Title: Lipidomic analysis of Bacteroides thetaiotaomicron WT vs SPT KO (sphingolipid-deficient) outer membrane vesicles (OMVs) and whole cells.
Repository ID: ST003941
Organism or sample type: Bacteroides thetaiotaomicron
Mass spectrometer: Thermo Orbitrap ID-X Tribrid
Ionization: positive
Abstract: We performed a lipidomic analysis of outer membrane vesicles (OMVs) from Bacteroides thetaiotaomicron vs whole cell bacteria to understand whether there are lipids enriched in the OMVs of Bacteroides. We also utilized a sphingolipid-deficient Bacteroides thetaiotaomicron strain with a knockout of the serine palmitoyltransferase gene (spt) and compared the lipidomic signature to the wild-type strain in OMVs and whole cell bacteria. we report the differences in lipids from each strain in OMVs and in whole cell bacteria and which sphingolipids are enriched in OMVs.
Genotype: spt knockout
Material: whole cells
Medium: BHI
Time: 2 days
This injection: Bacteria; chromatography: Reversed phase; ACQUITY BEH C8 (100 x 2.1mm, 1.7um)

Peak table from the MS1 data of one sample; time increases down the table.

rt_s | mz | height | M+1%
173 | 286.238 | 1.2e5 | 20
174 | 402.250 | 5.4e4 | 23
174 | 244.154 | 4.2e4 | -
174 | 256.227 | 1.6e5 | 17
175 | 322.259 | 4.7e4 | -
176 | 300.253 | 5.2e4 | 28
176 | 318.264 | 1.7e5 | -
179 | 445.288 | 6.1e4 | 43
180 | 467.301 | 6.7e4 | 54
180 | 243.120 | 2.0e5 | 9
181 | 224.128 | 1.3e5 | -
181 | 318.264 | 1.6e5 | 16
181 | 489.315 | 7.2e4 | 50
182 | 804.911 | 5.1e4 | 72
182 | 300.253 | 5.0e4 | 19
182 | 398.239 | 5.0e4 | 22
183 | 511.328 | 6.9e4 | 49
184 | 533.341 | 5.1e4 | 54
184 | 270.243 | 2.4e5 | 18
184 | 323.206 | 1.9e5 | 15
184 | 302.269 | 1.9e5 | 18
185 | 224.128 | 1.4e5 | -
185 | 345.188 | 5.5e4 | 18
185 | 555.354 | 4.4e4 | 51
188 | 384.259 | 9.0e4 | 21
188 | 367.233 | 7.7e4 | 21
188 | 353.145 | 6.3e4 | -
188 | 304.248 | 5.1e4 | -
188 | 331.209 | 6.3e4 | 17
190 | 336.274 | 7.3e4 | 21
190 | 254.173 | 1.8e5 | 13
190 | 257.136 | 8.0e4 | -
190 | 222.146 | 7.1e4 | -
190 | 362.290 | 4.3e4 | -
190 | 332.280 | 1.0e5 | 19
190 | 456.280 | 5.9e4 | 23
190 | 300.253 | 5.0e4 | -
191 | 236.168 | 6.2e4 | -
191 | 412.254 | 4.9e4 | 25
192 | 500.307 | 5.8e4 | 29
193 | 828.927 | 8.7e4 | 98
193 | 420.259 | 5.2e4 | 21
194 | 388.234 | 1.2e5 | 26
194 | 410.216 | 6.6e4 | -
194 | 544.333 | 5.1e4 | 24
194 | 254.223 | 9.3e4 | 15
194 | 442.301 | 1.9e5 | 23
195 | 470.296 | 7.9e4 | -
195 | 471.184 | 6.5e4 | 20
195 | 410.275 | 5.0e4 | -
195 | 588.359 | 4.8e4 | -
195 | 466.228 | 1.6e5 | 23
195 | 224.128 | 1.3e5 | -
195 | 464.286 | 1.2e5 | 23
195 | 449.202 | 8.2e4 | 21
196 | 514.322 | 1.5e5 | 27
196 | 316.285 | 1.9e5 | 18
196 | 454.301 | 1.6e5 | 25
197 | 508.312 | 1.4e5 | 20
197 | 266.173 | 1.2e5 | -
197 | 257.136 | 6.9e4 | -
197 | 558.349 | 1.8e5 | 28
198 | 236.072 | 6.6e4 | -
198 | 731.858 | 6.5e4 | 72
198 | 249.196 | 6.4e4 | -
198 | 602.375 | 1.8e5 | 26
198 | 416.229 | 6.0e4 | -
198 | 552.338 | 1.2e5 | 28
199 | 646.401 | 1.5e5 | 37
199 | 604.390 | 5.0e4 | 34
199 | 318.264 | 4.6e4 | -
200 | 381.249 | 1.9e5 | 20
200 | 596.364 | 1.3e5 | 24
200 | 690.427 | 9.9e4 | 38
200 | 398.275 | 2.3e5 | 17
200 | 367.115 | 5.4e4 | 23
200 | 383.080 | 5.2e4 | -
200 | 394.222 | 4.8e4 | 24
200 | 640.390 | 9.5e4 | 40
200 | 350.290 | 6.0e4 | -
200 | 734.453 | 5.0e4 | 36
201 | 337.198 | 7.4e4 | -
201 | 346.295 | 6.0e4 | -
201 | 470.296 | 5.1e4 | -
202 | 509.352 | 8.7e4 | 35
202 | 684.417 | 5.8e4 | 45
202 | 261.110 | 2.1e5 | 16
202 | 718.459 | 1.6e5 | 31
202 | 257.136 | 1.5e5 | -
202 | 794.511 | 1.4e5 | 39
202 | 241.141 | 9.4e4 | -
202 | 425.275 | 5.5e4 | 24
202 | 762.485 | 5.0e4 | 38
202 | 728.443 | 4.2e4 | -
203 | 236.162 | 2.4e5 | -
203 | 366.107 | 8.5e4 | -
203 | 389.251 | 6.6e4 | 19
203 | 371.062 | 6.2e4 | -
203 | 359.101 | 5.3e4 | -
203 | 426.074 | 5.3e4 | -
203 | 229.180 | 4.3e4 | -
204 | 535.239 | 6.7e4 | -
204 | 557.221 | 7.4e4 | 32
204 | 717.388 | 5.3e4 | 80
205 | 345.085 | 6.7e4 | -
205 | 357.188 | 5.2e4 | -
205 | 352.233 | 4.2e4 | -
206 | 238.178 | 1.1e5 | 16
206 | 268.238 | 1.3e5 | 15
206 | 406.186 | 1.1e5 | 21
206 | 730.954 | 8.0e4 | 88
206 | 356.280 | 7.9e4 | -
206 | 544.369 | 4.2e4 | -
206 | 368.264 | 1.4e5 | 18
206 | 330.300 | 1.3e5 | 19
206 | 298.274 | 1.2e5 | 20
207 | 293.085 | 1.3e5 | -
207 | 351.238 | 9.4e4 | 20
207 | 396.259 | 8.1e4 | 22
207 | 267.243 | 4.5e4 | -
207 | 377.037 | 4.2e4 | -
207 | 280.188 | 1.5e5 | 20
207 | 227.070 | 7.3e4 | -
207 | 369.071 | 6.2e4 | -
207 | 341.194 | 4.1e4 | -
208 | 752.943 | 1.2e5 | 76
208 | 473.272 | 1.1e5 | 27
208 | 227.212 | 9.6e4 | 16
208 | 588.396 | 5.9e4 | 41
208 | 632.422 | 4.6e4 | 46
208 | 652.867 | 1.7e5 | 97
208 | 847.448 | 4.6e4 | 80
208 | 795.475 | 7.8e4 | 95
208 | 258.243 | 5.6e4 | -
208 | 676.448 | 4.5e4 | -
208 | 395.168 | 4.5e4 | -
208 | 986.562 | 4.4e4 | 95
208 | 658.044 | 4.4e4 | 127
209 | 373.186 | 2.3e5 | 19
209 | 328.285 | 1.0e5 | 29
209 | 390.212 | 8.3e4 | 26
209 | 249.055 | 5.0e4 | -
209 | 360.311 | 2.0e5 | 20
209 | 307.096 | 7.9e4 | 25
209 | 329.078 | 4.3e4 | -
210 | 643.257 | 1.5e5 | 40
210 | 456.317 | 1.9e5 | 22
210 | 566.281 | 1.2e5 | 24
210 | 679.329 | 4.4e4 | 53
210 | 439.290 | 4.2e4 | -
211 | 501.267 | 1.8e5 | 26
211 | 922.041 | 1.3e5 | 96
211 | 615.029 | 9.1e4 | 97
211 | 292.227 | 6.8e4 | -
211 | 483.316 | 4.8e4 | -
211 | 293.109 | 4.8e4 | -
212 | 244.191 | 1.9e5 | 13
212 | 258.206 | 1.6e5 | -
212 | 208.170 | 9.3e4 | -
212 | 240.196 | 8.6e4 | -
212 | 273.206 | 6.0e4 | -
212 | 744.750 | 5.7e4 | 133
212 | 241.180 | 5.0e4 | -
212 | 795.455 | 4.5e4 | -
212 | 334.201 | 1.6e5 | 19
212 | 259.190 | 5.4e4 | -
212 | 315.178 | 4.8e4 | -
213 | 425.311 | 2.2e5 | 21
213 | 229.180 | 6.3e4 | -
213 | 255.159 | 5.9e4 | -
213 | 544.369 | 5.9e4 | -
213 | 298.178 | 1.1e5 | 18
213 | 872.972 | 1.0e5 | 95
213 | 869.964 | 8.2e4 | 108
214 | 588.396 | 6.2e4 | -
214 | 385.218 | 6.1e4 | -
214 | 880.955 | 6.0e4 | 105
214 | 242.211 | 4.5e4 | -
214 | 404.337 | 1.9e5 | 28
214 | 312.290 | 1.1e5 | -
214 | 632.422 | 6.2e4 | -
214 | 441.189 | 6.0e4 | 36
214 | 266.152 | 4.2e4 | -
214 | 480.259 | 4.2e4 | -
214 | 765.365 | 1.1e5 | 42
214 | 487.288 | 5.4e4 | -
214 | 307.100 | 4.7e4 | -
214 | 676.448 | 4.6e4 | -
214 | 657.273 | 4.6e4 | -
214 | 372.311 | 4.2e4 | -
215 | 652.318 | 2.5e5 | 34
215 | 602.411 | 1.6e5 | 36
215 | 467.225 | 4.7e4 | -
215 | 646.438 | 1.5e5 | 28
215 | 580.297 | 6.8e4 | 34
215 | 230.211 | 6.2e4 | -
215 | 570.385 | 4.4e4 | -
215 | 614.411 | 4.3e4 | -
216 | 309.167 | 2.1e5 | 17
216 | 287.185 | 1.7e5 | 19
